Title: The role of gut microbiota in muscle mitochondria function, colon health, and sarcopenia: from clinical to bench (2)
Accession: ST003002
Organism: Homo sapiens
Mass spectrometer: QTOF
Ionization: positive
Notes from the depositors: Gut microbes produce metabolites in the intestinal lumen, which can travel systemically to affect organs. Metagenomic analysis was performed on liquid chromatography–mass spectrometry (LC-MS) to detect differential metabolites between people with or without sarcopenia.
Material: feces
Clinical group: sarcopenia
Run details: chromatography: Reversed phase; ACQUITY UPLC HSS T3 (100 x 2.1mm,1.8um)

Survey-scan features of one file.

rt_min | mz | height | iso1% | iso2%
4.46 | 765.9 | 3.6e3 | 17 | -
4.46 | 770.9 | 3.6e3 | 42 | -
4.46 | 771.4 | 2.7e3 | 19 | -
4.47 | 178.1 | 2.8e3 | - | -
4.48 | 237.2 | 1.0e4 | 11 | -
4.49 | 782.5 | 2.4e4 | 28 | 2
4.49 | 785.0 | 2.0e4 | 28 | 2
4.49 | 783.0 | 1.7e4 | 11 | -
4.49 | 785.5 | 1.5e4 | 12 | -
4.49 | 787.4 | 4.6e3 | 33 | -
4.49 | 787.9 | 3.3e3 | 15 | -
4.49 | 792.9 | 3.0e3 | 39 | -
4.50 | 533.2 | 8.7e4 | 19 | 4
4.51 | 505.2 | 8.1e3 | 21 | 6
4.52 | 804.5 | 1.9e4 | 30 | 3
4.52 | 805.0 | 1.5e4 | 11 | -
4.52 | 807.0 | 1.4e4 | 33 | 3
4.52 | 807.5 | 1.1e4 | 12 | -
4.52 | 809.4 | 3.4e3 | 32 | -
4.52 | 809.9 | 2.7e3 | 20 | -
4.54 | 561.3 | 7.1e3 | 24 | 6
4.56 | 826.5 | 1.2e4 | 32 | 3
4.56 | 827.0 | 9.0e3 | 13 | -
4.56 | 829.0 | 8.2e3 | 36 | 4
4.56 | 829.5 | 7.3e3 | 14 | 27
4.56 | 621.3 | 4.1e3 | 27 | 8
4.57 | 848.5 | 6.6e3 | 37 | 5
4.58 | 851.0 | 5.5e3 | 38 | -
4.58 | 849.0 | 5.4e3 | 19 | -
4.58 | 633.2 | 5.3e3 | 28 | 8
4.58 | 851.5 | 4.6e3 | 16 | -
4.60 | 181.0 | 2.9e3 | - | -
4.60 | 603.3 | 2.5e3 | 16 | -
4.61 | 319.2 | 7.9e3 | 14 | -
4.61 | 619.3 | 6.3e3 | - | -
4.61 | 341.1 | 4.0e3 | 16 | 10
4.61 | 870.5 | 3.4e3 | 43 | -
4.61 | 873.5 | 2.5e3 | 20 | -
4.61 | 308.2 | 4.9e3 | 15 | -
4.61 | 229.1 | 4.7e3 | 13 | -
4.61 | 207.2 | 3.8e3 | 13 | -
4.61 | 873.0 | 3.2e3 | 41 | -
4.61 | 871.0 | 2.5e3 | 23 | -
4.63 | 575.2 | 8.2e3 | 23 | 6
4.63 | 492.1 | 5.8e3 | 21 | 6
4.64 | 605.3 | 1.2e5 | 24 | 5
4.64 | 623.3 | 4.8e3 | 34 | 7
4.66 | 533.2 | 1.7e5 | 20 | 4
4.68 | 531.2 | 4.1e4 | 20 | -
4.70 | 593.3 | 3.9e5 | 33 | 13
4.71 | 591.3 | 1.1e5 | 25 | -
4.71 | 615.3 | 7.4e3 | 28 | 19
4.73 | 595.3 | 2.0e5 | 24 | 3
4.79 | 517.2 | 4.7e5 | 26 | 5
4.83 | 605.3 | 1.3e5 | 25 | 5
4.87 | 603.3 | 5.8e5 | 34 | -
4.93 | 623.3 | 3.0e3 | 35 | -
4.94 | 333.2 | 3.0e3 | - | -
4.97 | 515.2 | 4.2e4 | 20 | -
4.98 | 589.3 | 5.7e4 | 23 | -
5.02 | 517.2 | 2.8e5 | 23 | 4
5.06 | 121.1 | 1.3e4 | - | -
5.11 | 368.1 | 5.7e3 | 19 | -
5.14 | 121.1 | 1.3e4 | - | -
5.15 | 307.1 | 2.0e4 | 6 | 3
5.15 | 243.1 | 9.8e3 | 7 | -
5.15 | 454.1 | 6.5e3 | 21 | -
5.17 | 559.2 | 3.3e4 | 21 | 4
5.20 | 418.1 | 4.7e3 | 20 | -
5.21 | 517.2 | 4.4e5 | 26 | 5
5.24 | 515.2 | 2.7e4 | 21 | -
5.26 | 448.1 | 2.5e3 | 25 | -
5.30 | 440.2 | 2.2e4 | 18 | -
5.31 | 589.3 | 3.7e4 | 24 | -
5.34 | 246.2 | 1.2e4 | 13 | -
5.34 | 605.3 | 1.1e4 | - | -
5.35 | 448.3 | 2.7e3 | 24 | -
5.35 | 121.1 | 1.3e4 | - | -
5.37 | 512.1 | 1.9e4 | 17 | 4
5.37 | 528.1 | 6.9e3 | 19 | 10
5.38 | 490.1 | 1.3e5 | 16 | 3
5.38 | 1001.2 | 1.0e4 | 37 | 14
5.38 | 193.0 | 2.7e3 | 11 | -
5.39 | 404.1 | 2.0e4 | 16 | 4
5.40 | 533.2 | 7.5e4 | 19 | 4
5.41 | 515.2 | 4.9e4 | 19 | -
5.42 | 290.3 | 2.5e3 | 18 | -
5.43 | 497.2 | 3.2e3 | 26 | -
5.43 | 368.1 | 2.8e3 | 22 | -
5.44 | 99.0 | 1.0e4 | - | -
5.45 | 587.3 | 2.6e5 | 27 | 5
5.48 | 489.2 | 3.5e5 | 22 | 4
5.48 | 511.2 | 5.8e3 | - | -
5.49 | 445.2 | 8.0e3 | 22 | 4
5.51 | 605.3 | 8.5e4 | 23 | 4
5.56 | 476.1 | 1.9e5 | 17 | 3
5.56 | 973.2 | 2.3e4 | 40 | 12
5.56 | 498.1 | 4.2e3 | 26 | -
5.56 | 514.1 | 2.8e3 | - | -
5.56 | 458.1 | 2.5e3 | 24 | -
